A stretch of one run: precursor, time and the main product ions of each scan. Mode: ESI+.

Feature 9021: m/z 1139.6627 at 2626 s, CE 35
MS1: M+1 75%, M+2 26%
1010.548 [5]
1081.526 [100]
1082.568 [4]
1111.579 [4]
1121.545 [40]

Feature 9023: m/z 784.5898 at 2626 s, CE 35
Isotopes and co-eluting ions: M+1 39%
385.233 [28]
502.438 [70]
504.374 [42]
520.382 [100]
522.164 [40]
530.568 [12]
546.414 [18]
599.489 [8]
601.340 [48]
643.534 [10]
648.225 [16]
672.575 [19]
702.597 [61]
741.259 [46]

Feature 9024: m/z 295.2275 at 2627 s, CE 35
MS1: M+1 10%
277.191 [100]

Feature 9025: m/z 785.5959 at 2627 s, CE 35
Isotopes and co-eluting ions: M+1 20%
457.533 [7]
483.583 [5]
502.489 [71]
503.677 [57]
504.557 [24]
505.472 [32]
520.404 [47]
521.470 [15]
529.465 [6]
534.287 [16]
553.320 [100]
554.086 [43]
559.043 [8]
561.629 [6]
601.588 [5]
623.320 [4]
644.469 [16]
672.410 [8]
698.445 [9]
739.652 [5]

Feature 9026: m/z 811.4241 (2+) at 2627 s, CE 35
666.258 [12]
667.085 [5]
680.387 [69]
723.051 [14]
727.859 [5]
736.817 [100]
737.539 [27]
788.508 [24]
793.396 [5]
794.021 [8]
802.197 [4]
1066.564 [7]
1164.521 [9]
1165.561 [15]
1166.599 [6]
1222.491 [9]

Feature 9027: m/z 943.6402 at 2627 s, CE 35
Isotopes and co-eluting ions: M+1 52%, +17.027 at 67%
484.796 [38]
502.425 [24]
537.418 [21]
541.571 [77]
545.637 [56]
567.440 [52]
571.130 [48]
630.865 [38]
683.050 [26]
700.172 [54]
729.465 [49]
764.877 [100]
771.502 [30]
780.730 [90]
781.343 [22]
797.288 [20]
846.743 [27]
856.948 [72]
897.364 [57]
909.545 [29]
923.052 [35]
925.118 [53]

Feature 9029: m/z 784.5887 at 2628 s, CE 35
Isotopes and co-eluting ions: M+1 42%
241.302 [11]
313.313 [4]
371.045 [7]
443.140 [8]
502.270 [90]
504.440 [100]
520.517 [73]
522.135 [14]
591.252 [7]
599.529 [19]
612.374 [11]
643.288 [30]
672.655 [11]
742.319 [30]
758.674 [16]
766.503 [98]
767.509 [96]

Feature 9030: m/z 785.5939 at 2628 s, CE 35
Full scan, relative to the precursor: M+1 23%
368.084 [7]
388.278 [15]
397.369 [36]
455.254 [44]
463.335 [42]
490.136 [16]
502.155 [66]
503.088 [7]
504.525 [78]
505.505 [100]
520.330 [25]
521.298 [13]
522.729 [33]
553.469 [74]
557.077 [8]
602.624 [24]
611.533 [7]
645.149 [29]
667.353 [34]
732.339 [16]
739.720 [18]
767.241 [29]

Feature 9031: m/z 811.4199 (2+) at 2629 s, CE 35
666.195 [8]
680.260 [37]
681.039 [12]
722.818 [11]
728.090 [5]
736.908 [100]
737.936 [6]
788.591 [20]
793.571 [10]
1066.494 [5]
1164.588 [6]
1165.551 [15]
1166.576 [4]
1222.590 [7]

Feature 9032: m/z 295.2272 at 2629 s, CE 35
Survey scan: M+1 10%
277.220 [100]

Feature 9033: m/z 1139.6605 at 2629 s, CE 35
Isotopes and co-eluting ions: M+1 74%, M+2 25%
1081.491 [100]
1121.614 [40]

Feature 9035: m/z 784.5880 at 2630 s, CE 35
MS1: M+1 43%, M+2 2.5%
310.024 [7]
334.067 [20]
502.289 [64]
504.325 [100]
520.386 [40]
522.266 [25]
553.805 [68]
559.822 [32]
599.528 [25]
619.284 [15]
661.582 [12]
670.395 [21]
694.910 [23]

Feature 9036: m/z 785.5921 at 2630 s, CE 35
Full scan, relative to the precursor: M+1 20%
284.311 [7]
444.174 [10]
445.953 [8]
461.812 [7]
478.507 [4]
503.370 [18]
504.536 [57]
521.354 [31]
522.305 [12]
529.224 [8]
553.288 [100]
574.555 [10]
592.426 [11]
599.512 [26]
600.302 [6]
601.308 [8]
621.097 [5]
628.139 [13]
644.349 [9]
723.336 [4]
742.400 [30]
767.687 [9]

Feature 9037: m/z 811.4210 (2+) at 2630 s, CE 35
666.230 [11]
680.221 [54]
680.985 [14]
722.909 [18]
727.929 [6]
736.802 [100]
737.502 [35]
788.495 [23]
793.980 [7]
802.033 [5]
1066.421 [6]
1164.670 [7]
1165.548 [22]
1166.484 [6]
1221.654 [4]
1222.594 [8]

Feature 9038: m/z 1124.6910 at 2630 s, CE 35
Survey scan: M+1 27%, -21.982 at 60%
995.645 [7]
1065.592 [33]
1066.600 [100]
1105.782 [10]
1106.628 [23]

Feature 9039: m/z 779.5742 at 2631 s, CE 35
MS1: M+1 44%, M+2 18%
402.870 [10]
472.372 [7]
481.274 [13]
490.821 [27]
491.430 [68]
499.300 [8]
541.112 [8]
543.466 [14]
547.969 [13]
551.339 [11]
554.116 [30]
567.136 [17]
605.443 [12]
606.659 [9]
617.502 [100]
638.651 [12]
651.645 [30]
659.489 [30]
663.385 [11]
667.225 [9]
697.431 [14]
761.516 [27]

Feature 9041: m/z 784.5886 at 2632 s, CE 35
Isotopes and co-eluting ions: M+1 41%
490.807 [35]
495.349 [38]
502.263 [52]
503.367 [4]
504.442 [100]
520.267 [81]
522.505 [44]
523.404 [5]
573.663 [13]
575.270 [7]
585.257 [20]
599.497 [51]
601.552 [38]
671.649 [12]
672.574 [31]
686.770 [24]
694.284 [6]
733.824 [6]
741.745 [9]

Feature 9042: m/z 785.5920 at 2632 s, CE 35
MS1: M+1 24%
310.017 [12]
319.395 [14]
420.224 [28]
453.147 [17]
464.017 [16]
501.329 [15]
502.256 [22]
503.424 [49]
504.374 [95]
505.217 [46]
505.845 [9]
520.364 [100]
521.492 [45]
553.450 [52]
573.121 [8]
602.405 [46]
672.474 [33]
688.460 [11]
726.118 [6]
739.572 [22]
741.275 [15]
742.398 [28]

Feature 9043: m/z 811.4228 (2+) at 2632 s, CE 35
665.973 [7]
666.615 [13]
680.235 [54]
681.013 [17]
722.888 [11]
728.413 [6]
736.774 [100]
737.472 [34]
788.402 [31]
793.638 [15]
802.056 [5]
995.446 [5]
1065.394 [4]
1066.545 [7]
1164.566 [10]
1165.575 [22]
1166.448 [5]
1222.494 [10]

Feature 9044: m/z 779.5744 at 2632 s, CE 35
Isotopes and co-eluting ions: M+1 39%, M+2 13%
233.241 [12]
303.279 [9]
335.235 [7]
345.000 [8]
395.446 [13]
435.716 [8]
451.531 [23]
453.264 [6]
481.189 [17]
490.222 [10]
491.382 [22]
518.366 [10]
527.309 [13]
567.317 [38]
595.402 [19]
617.614 [100]
663.755 [8]
697.364 [31]
718.095 [19]
725.658 [9]
741.937 [9]
760.930 [6]

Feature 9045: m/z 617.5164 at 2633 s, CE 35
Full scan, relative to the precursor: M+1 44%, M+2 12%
337.240 [5]
339.383 [6]
491.506 [7]
505.484 [10]
507.482 [6]
519.443 [10]
525.539 [23]
533.347 [7]
543.414 [20]
561.543 [6]
599.432 [100]

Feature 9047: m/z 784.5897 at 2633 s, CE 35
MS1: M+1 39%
330.338 [4]
426.378 [9]
502.420 [53]
504.329 [100]
520.131 [25]
520.742 [10]
522.502 [43]
557.272 [4]
585.002 [4]
601.573 [12]
610.146 [8]
621.690 [6]
657.368 [21]
657.976 [16]
671.363 [4]
672.556 [10]
674.150 [5]
767.427 [9]

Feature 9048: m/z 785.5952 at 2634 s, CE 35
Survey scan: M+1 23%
267.047 [5]
478.428 [16]
493.399 [9]
502.110 [25]
503.418 [4]
504.573 [26]
505.480 [31]
520.476 [38]
521.462 [17]
553.553 [100]
556.210 [6]
557.217 [18]
567.720 [20]
576.341 [6]
592.228 [15]
602.524 [17]
603.158 [6]
685.549 [13]
696.504 [6]
739.349 [14]
741.568 [12]
749.336 [10]

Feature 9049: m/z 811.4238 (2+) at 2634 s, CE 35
666.145 [12]
680.219 [47]
680.976 [12]
722.828 [11]
723.603 [7]
728.101 [5]
736.797 [100]
737.532 [35]
788.370 [21]
789.039 [7]
793.501 [13]
1066.512 [7]
1164.474 [9]
1165.534 [17]
1166.538 [7]
1222.533 [7]

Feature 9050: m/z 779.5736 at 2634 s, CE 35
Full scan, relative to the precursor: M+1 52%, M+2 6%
299.180 [8]
351.276 [16]
362.332 [7]
455.156 [16]
481.512 [41]
485.402 [13]
491.532 [47]
492.465 [16]
504.423 [11]
532.210 [16]
533.514 [11]
617.529 [100]
638.583 [37]
650.231 [8]
660.602 [13]
697.531 [9]
721.875 [9]
735.503 [8]
741.561 [10]
743.456 [10]
755.954 [13]
761.385 [19]

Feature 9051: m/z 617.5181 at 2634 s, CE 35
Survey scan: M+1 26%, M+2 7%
337.398 [6]
339.359 [6]
373.384 [5]
491.329 [5]
505.380 [9]
507.486 [6]
519.333 [9]
525.434 [25]
533.470 [8]
543.441 [17]
547.573 [5]
561.540 [4]
581.415 [4]
599.443 [100]

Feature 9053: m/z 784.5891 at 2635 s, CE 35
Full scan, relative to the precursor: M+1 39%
283.294 [10]
335.338 [12]
387.060 [13]
395.469 [18]
446.217 [6]
502.269 [35]
502.896 [27]
504.395 [60]
520.385 [100]
522.393 [11]
556.626 [6]
559.732 [48]
597.443 [4]
599.035 [9]
662.434 [12]
738.363 [5]
741.356 [5]

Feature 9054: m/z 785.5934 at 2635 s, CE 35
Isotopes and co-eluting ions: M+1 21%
405.230 [27]
445.153 [17]
468.080 [12]
483.416 [16]
502.307 [100]
504.476 [51]
505.451 [84]
520.012 [18]
520.798 [53]
521.607 [36]
522.509 [45]
523.395 [37]
553.568 [89]
600.693 [11]
601.413 [12]
644.193 [9]
645.014 [62]
723.344 [14]
741.326 [47]
763.928 [35]
766.057 [14]
767.758 [43]

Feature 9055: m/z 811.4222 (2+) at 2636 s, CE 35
665.760 [5]
666.501 [14]
680.241 [49]
680.977 [14]
722.799 [13]
728.123 [7]
736.790 [100]
737.474 [32]
788.517 [18]
793.323 [4]
794.116 [9]
1065.509 [5]
1066.516 [9]
1164.534 [8]
1165.574 [15]
1166.518 [6]
1221.503 [4]
1222.508 [8]

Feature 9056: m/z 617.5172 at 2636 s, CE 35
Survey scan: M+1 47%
335.322 [5]
337.354 [7]
339.288 [6]
491.371 [5]
505.447 [9]
507.480 [6]
519.498 [10]
525.518 [27]
533.475 [8]
543.419 [15]
547.398 [5]
561.508 [5]
581.461 [5]
599.442 [100]

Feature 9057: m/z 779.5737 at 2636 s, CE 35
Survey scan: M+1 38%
345.248 [7]
355.296 [14]
367.207 [9]
445.256 [11]
450.423 [5]
465.342 [17]
481.303 [17]
504.504 [7]
567.203 [5]
591.311 [5]
617.525 [100]
659.494 [7]
661.360 [16]
697.473 [18]
707.622 [5]
723.455 [4]
731.648 [4]
741.795 [8]
743.182 [21]
761.506 [58]

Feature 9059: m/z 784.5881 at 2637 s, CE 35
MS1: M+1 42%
243.213 [10]
351.410 [10]
401.323 [12]
445.484 [12]
478.331 [73]
490.443 [10]
502.522 [77]
504.437 [68]
516.061 [25]
520.432 [100]
601.551 [41]
643.430 [44]
670.150 [18]
671.226 [6]
710.056 [49]
765.624 [52]

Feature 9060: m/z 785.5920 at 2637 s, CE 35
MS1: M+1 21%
366.650 [6]
502.409 [98]
504.318 [64]
505.244 [64]
510.775 [33]
520.343 [84]
521.450 [100]
522.303 [81]
523.354 [9]
574.828 [8]
594.909 [13]
602.428 [16]
650.520 [23]
672.504 [32]
742.434 [9]
745.096 [5]
746.641 [12]

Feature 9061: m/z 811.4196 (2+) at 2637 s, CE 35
666.179 [10]
680.204 [41]
680.935 [17]
722.833 [11]
728.409 [4]
736.304 [10]
736.986 [100]
788.336 [15]
789.015 [5]
793.641 [7]
1066.468 [5]
1164.466 [6]
1165.532 [19]
1166.486 [4]
1222.498 [7]

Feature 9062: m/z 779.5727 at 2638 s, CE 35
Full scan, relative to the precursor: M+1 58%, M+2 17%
221.194 [14]
343.264 [5]
354.188 [7]
405.302 [5]
406.957 [7]
427.240 [10]
429.417 [11]
463.228 [12]
490.481 [19]
491.393 [55]
527.305 [8]
540.907 [15]
548.780 [42]
559.273 [8]
581.358 [16]
594.305 [17]
617.389 [100]
667.214 [9]
697.352 [28]
743.191 [8]
744.237 [7]
761.521 [86]

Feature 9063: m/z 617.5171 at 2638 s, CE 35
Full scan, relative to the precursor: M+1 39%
335.356 [5]
337.386 [7]
339.263 [8]
491.441 [5]
505.411 [8]
507.469 [6]
519.489 [10]
525.536 [32]
533.463 [8]
543.463 [21]
547.496 [7]
561.565 [5]
581.463 [5]
599.471 [100]

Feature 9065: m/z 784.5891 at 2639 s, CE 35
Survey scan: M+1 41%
387.362 [14]
444.948 [5]
502.389 [100]
504.506 [77]
511.591 [5]
520.395 [78]
522.410 [20]
528.446 [14]
599.476 [39]
601.684 [27]
668.381 [12]
671.363 [25]
740.694 [21]

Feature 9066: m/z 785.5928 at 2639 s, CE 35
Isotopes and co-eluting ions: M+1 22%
503.082 [95]
505.439 [100]
521.153 [11]
523.255 [25]
556.386 [6]
569.705 [14]
601.441 [56]
602.373 [24]
605.635 [47]
628.375 [25]
644.489 [30]
687.343 [57]

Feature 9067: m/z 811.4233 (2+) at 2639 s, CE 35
665.786 [4]
666.501 [16]
680.241 [49]
680.930 [17]
722.955 [19]
736.770 [100]
737.496 [34]
788.563 [22]
793.478 [5]
794.170 [7]
1065.512 [5]
1066.521 [8]
1164.602 [8]
1165.602 [19]
1166.508 [6]
1221.666 [5]
1222.532 [10]

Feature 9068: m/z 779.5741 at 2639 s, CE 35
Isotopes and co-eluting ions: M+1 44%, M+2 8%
337.222 [24]
364.698 [9]
389.277 [8]
407.252 [18]
449.100 [13]
451.555 [15]
469.239 [8]
485.549 [8]
490.236 [16]
491.214 [100]
533.058 [8]
555.307 [30]
575.677 [8]
615.563 [10]
617.614 [89]
619.735 [12]
643.358 [15]
659.401 [13]
697.379 [30]
725.238 [17]
725.855 [8]
761.341 [17]

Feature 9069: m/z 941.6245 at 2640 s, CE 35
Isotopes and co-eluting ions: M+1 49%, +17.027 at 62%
291.100 [49]
318.151 [64]
330.223 [69]
434.177 [22]
478.576 [15]
529.533 [74]
563.971 [15]
570.585 [88]
609.569 [18]
679.224 [38]
684.396 [12]
685.436 [23]
761.159 [38]
782.391 [41]
784.443 [85]
820.383 [31]
860.447 [57]
861.065 [29]
874.522 [85]
886.285 [100]
887.370 [43]
905.636 [17]

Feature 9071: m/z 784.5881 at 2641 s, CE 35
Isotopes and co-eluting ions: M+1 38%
263.152 [37]
443.254 [11]
502.476 [100]
504.351 [98]
520.360 [92]
522.439 [14]
530.128 [13]
555.926 [7]
599.665 [76]
601.364 [26]
643.633 [23]
694.292 [41]
741.544 [13]
766.564 [23]

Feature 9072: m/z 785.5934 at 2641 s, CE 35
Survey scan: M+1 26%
388.106 [10]
495.199 [9]
502.411 [39]
503.466 [58]
504.362 [49]
505.361 [32]
520.373 [100]
521.449 [21]
523.163 [16]
574.900 [6]
601.492 [32]
602.644 [17]
607.437 [10]
621.203 [6]
646.325 [16]
664.550 [29]
672.363 [8]
684.560 [28]
693.010 [12]
724.387 [7]
725.541 [15]
749.465 [29]

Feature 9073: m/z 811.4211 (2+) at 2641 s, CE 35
666.372 [19]
679.786 [9]
680.475 [51]
722.901 [12]
727.842 [4]
736.795 [100]
737.515 [37]
788.354 [21]
789.097 [5]
793.303 [8]
794.032 [9]
802.060 [7]
1065.376 [5]
1066.533 [12]
1164.553 [8]
1165.480 [20]
1166.551 [6]
1222.574 [9]

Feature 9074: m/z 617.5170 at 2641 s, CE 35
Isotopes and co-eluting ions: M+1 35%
289.360 [5]
335.260 [6]
337.321 [5]
339.402 [7]
417.407 [5]
491.431 [7]
505.489 [10]
507.528 [8]
519.406 [10]
525.449 [28]
533.467 [11]
543.526 [23]
547.369 [5]
561.481 [7]
581.482 [6]
599.518 [100]

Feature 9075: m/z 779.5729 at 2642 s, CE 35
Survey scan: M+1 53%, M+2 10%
293.171 [8]
350.092 [7]
438.273 [7]
490.422 [35]
491.041 [9]
495.157 [7]
504.283 [15]
519.481 [8]
531.549 [8]
567.412 [8]
605.335 [12]
617.581 [100]
619.209 [7]
625.411 [7]
648.480 [15]
656.472 [7]
683.248 [9]
697.332 [15]
707.158 [9]
743.496 [17]
761.323 [19]
762.637 [7]

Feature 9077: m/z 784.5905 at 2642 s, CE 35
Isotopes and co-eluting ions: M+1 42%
318.391 [13]
337.176 [9]
353.091 [8]
417.213 [11]
424.012 [6]
502.401 [100]
503.693 [34]
504.535 [93]
505.435 [6]
520.400 [94]
522.193 [24]
532.635 [8]
560.201 [35]
564.117 [15]
599.647 [8]
601.550 [43]
643.453 [12]
656.104 [18]
672.653 [12]
702.756 [10]
766.371 [8]
767.614 [16]

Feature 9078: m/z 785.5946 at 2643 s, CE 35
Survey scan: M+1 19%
270.267 [15]
333.059 [65]
450.482 [27]
502.418 [63]
503.310 [100]
504.209 [51]
505.473 [19]
520.305 [53]
521.323 [54]
522.270 [16]
523.313 [30]
553.295 [47]
602.736 [24]
621.400 [10]
644.630 [30]
686.223 [10]
686.999 [17]
688.709 [20]
725.828 [12]
737.326 [12]
739.846 [54]
742.231 [21]

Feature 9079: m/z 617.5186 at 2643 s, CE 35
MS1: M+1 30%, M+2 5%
317.390 [5]
331.320 [6]
337.308 [6]
505.387 [10]
507.482 [4]
519.462 [7]
525.491 [23]
533.490 [8]
543.415 [17]
547.462 [4]
581.600 [4]
599.374 [100]

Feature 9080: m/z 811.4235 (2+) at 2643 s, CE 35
666.263 [9]
680.195 [37]
680.955 [18]
722.920 [12]
728.111 [5]
736.946 [100]
788.321 [16]
789.092 [8]
793.626 [7]
1065.384 [5]
1066.408 [6]
1164.546 [6]
1165.543 [17]
1166.494 [4]
1222.569 [5]

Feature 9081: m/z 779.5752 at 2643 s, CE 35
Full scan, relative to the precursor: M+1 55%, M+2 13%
273.206 [9]
316.244 [16]
319.352 [11]
337.012 [10]
352.956 [7]
481.216 [32]
490.268 [38]
491.313 [17]
503.403 [8]
519.726 [7]
567.291 [12]
617.507 [100]
619.310 [7]
679.770 [8]
681.583 [10]
688.195 [13]
697.366 [17]
701.547 [16]
707.383 [9]
741.376 [20]
743.314 [21]
761.333 [52]

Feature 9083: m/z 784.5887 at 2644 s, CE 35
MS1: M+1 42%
502.393 [5]
504.397 [100]
520.236 [28]
522.220 [41]
601.986 [32]
605.606 [15]
631.514 [9]
635.816 [17]
643.260 [9]
740.977 [82]

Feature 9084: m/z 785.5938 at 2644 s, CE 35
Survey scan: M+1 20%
331.318 [7]
336.967 [10]
431.670 [17]
448.369 [5]
465.472 [5]
502.118 [30]
503.042 [6]
504.360 [100]
505.343 [84]
520.478 [32]
521.537 [17]
522.361 [14]
523.185 [14]
599.022 [7]
601.412 [9]
602.211 [11]
644.569 [8]
710.111 [12]
723.891 [5]
729.902 [9]
749.276 [4]
762.355 [22]

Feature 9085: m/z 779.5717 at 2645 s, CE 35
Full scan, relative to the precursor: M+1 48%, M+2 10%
288.079 [12]
306.325 [8]
315.841 [12]
385.336 [10]
393.168 [7]
407.468 [9]
451.329 [14]
481.004 [8]
491.378 [43]
585.398 [8]
605.421 [8]
617.595 [100]
618.229 [8]
635.348 [8]
689.534 [7]
697.281 [8]
701.346 [19]
707.485 [13]
725.481 [10]
733.425 [13]
736.405 [9]
761.287 [62]

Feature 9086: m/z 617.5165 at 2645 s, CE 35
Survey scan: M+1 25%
317.299 [4]
335.400 [5]
337.350 [8]
339.351 [8]
417.457 [5]
491.302 [6]
505.460 [10]
507.393 [7]
519.473 [12]
525.541 [27]
533.462 [9]
543.399 [22]
547.486 [4]
561.454 [6]
581.480 [5]
599.541 [100]

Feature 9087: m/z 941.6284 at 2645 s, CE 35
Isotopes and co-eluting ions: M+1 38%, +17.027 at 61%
308.280 [25]
321.264 [31]
323.293 [12]
335.390 [15]
442.119 [22]
481.932 [10]
495.125 [52]
511.306 [24]
537.262 [25]
542.154 [16]
649.726 [25]
685.524 [9]
699.274 [32]
769.689 [15]
793.430 [23]
859.710 [10]
860.379 [18]
904.674 [15]
908.652 [14]
909.487 [100]
915.510 [37]
923.008 [55]

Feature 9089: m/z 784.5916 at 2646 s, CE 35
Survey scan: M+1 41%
347.403 [15]
502.147 [62]
504.359 [100]
520.534 [34]
522.333 [36]
591.277 [39]
599.681 [25]
601.349 [11]
611.553 [19]
643.771 [8]
661.779 [14]
725.438 [7]
764.445 [13]

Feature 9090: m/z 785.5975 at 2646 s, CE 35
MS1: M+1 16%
339.250 [8]
350.771 [10]
502.130 [29]
503.386 [60]
504.461 [100]
505.544 [9]
509.870 [6]
518.312 [6]
520.250 [21]
521.386 [67]
522.504 [45]
523.428 [6]
549.511 [26]
553.364 [21]
566.581 [5]
601.822 [9]
607.311 [6]
621.059 [5]
630.999 [10]
636.439 [13]
644.400 [8]
741.283 [5]

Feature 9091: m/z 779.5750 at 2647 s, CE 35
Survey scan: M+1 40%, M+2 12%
350.749 [20]
381.278 [7]
407.264 [7]
424.063 [14]
491.273 [15]
517.276 [7]
527.622 [15]
579.403 [7]
583.621 [6]
599.333 [10]
617.612 [100]
619.420 [5]
633.481 [10]
687.093 [10]
697.664 [14]
725.722 [7]
743.497 [39]
747.435 [18]
749.948 [8]
757.677 [13]
760.809 [22]
761.456 [40]

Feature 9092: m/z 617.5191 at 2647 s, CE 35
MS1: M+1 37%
335.398 [7]
337.224 [10]
491.329 [5]
505.352 [7]
507.473 [6]
519.447 [9]
525.569 [25]
533.427 [6]
543.419 [21]
561.547 [6]
581.482 [5]
599.488 [100]

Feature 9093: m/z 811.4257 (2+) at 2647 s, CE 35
666.248 [12]
666.935 [4]
680.391 [64]
681.435 [4]
722.947 [13]
727.792 [5]
728.727 [4]
736.750 [100]
737.482 [34]
788.473 [25]
793.663 [10]
1066.493 [7]
1164.468 [8]
1165.508 [20]
1166.464 [6]
1222.542 [8]

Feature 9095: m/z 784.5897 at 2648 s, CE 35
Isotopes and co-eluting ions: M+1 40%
363.313 [9]
502.244 [73]
504.481 [100]
520.510 [96]
522.608 [63]
554.415 [22]
562.517 [28]
599.252 [16]
601.146 [7]
643.682 [7]
646.888 [7]
671.584 [15]
741.695 [7]

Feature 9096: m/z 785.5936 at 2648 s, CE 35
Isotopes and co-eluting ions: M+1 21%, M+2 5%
445.347 [43]
503.488 [60]
504.520 [79]
505.262 [59]
520.360 [100]
521.491 [19]
522.586 [19]
523.301 [76]
575.201 [26]
601.650 [41]
602.470 [22]
613.543 [11]
627.511 [8]
719.574 [18]
739.722 [32]
742.511 [45]
767.721 [21]

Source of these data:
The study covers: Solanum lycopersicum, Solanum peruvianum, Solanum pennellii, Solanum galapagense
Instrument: LTQ-FT (Thermo Fisher Scientific)
Sample: organism: Solanum galapagense; cultivar: LA1408; tissue: fruit
Title: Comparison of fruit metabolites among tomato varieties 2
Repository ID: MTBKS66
